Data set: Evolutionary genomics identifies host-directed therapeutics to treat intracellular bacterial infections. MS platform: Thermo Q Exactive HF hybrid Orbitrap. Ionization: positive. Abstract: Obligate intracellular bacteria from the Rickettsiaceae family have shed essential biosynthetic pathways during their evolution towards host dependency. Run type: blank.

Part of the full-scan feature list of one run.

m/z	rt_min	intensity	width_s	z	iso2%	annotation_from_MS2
459.416	2.97	1.8e6	3	1	6
424.282	2.97	1.3e6	3	1	7
250.178	2.97	1.2e6	3	1	-
445.400	2.97	8.0e5	3	1	-
244.191	2.97	6.9e5	3	1	-
271.227	2.97	6.7e5	3	1	-
227.212	2.97	5.9e5	3	1	-
430.364	2.97	2.6e6	3	1	-
226.180	2.97	1.5e6	3	1	-	C13H24NO2+
478.439	2.98	6.6e5	2	1	-
518.369	3.04	9.9e5	2	1	4	C27H52NO8+
546.401	3.04	5.8e5	2	1	-
393.206	3.06	1.5e6	2	1	12
480.311	3.06	1.4e6	2	1	14
494.327	3.06	1.1e6	2	1	14
730.568	3.08	8.5e5	2	1	11
431.385	3.09	1.3e7	3	1	4
408.309	3.09	5.4e6	3	1	3
473.432	3.09	5.3e6	3	1	6
228.196	3.09	5.0e6	3	1	-	C13H26NO2+
487.447	3.09	4.6e6	3	1	5
444.380	3.09	3.3e6	3	1	4
430.364	3.09	2.0e6	3	1	-
244.191	3.09	1.9e6	3	1	-	C13H26NO3+
459.416	3.09	1.5e6	3	1	-
417.369	3.09	1.5e6	3	1	-
686.542	3.09	1.3e6	3	1	12
250.178	3.09	1.0e6	3	1	-
226.180	3.09	9.1e5	3	1	-
424.283	3.09	8.4e5	3	1	-
445.400	3.09	7.3e5	3	1	-
642.515	3.11	2.0e6	2	1	9	C33H72NO10+
598.489	3.12	2.4e6	3	1	8
689.493	3.12	6.6e5	2	2	-
554.463	3.13	3.2e6	2	1	7
667.479	3.13	9.9e5	2	2	-
645.466	3.14	1.6e6	2	2	-
623.453	3.15	1.9e6	2	2	-
510.437	3.16	3.5e6	3	1	5	C27H60NO7+
601.440	3.16	2.3e6	2	2	-
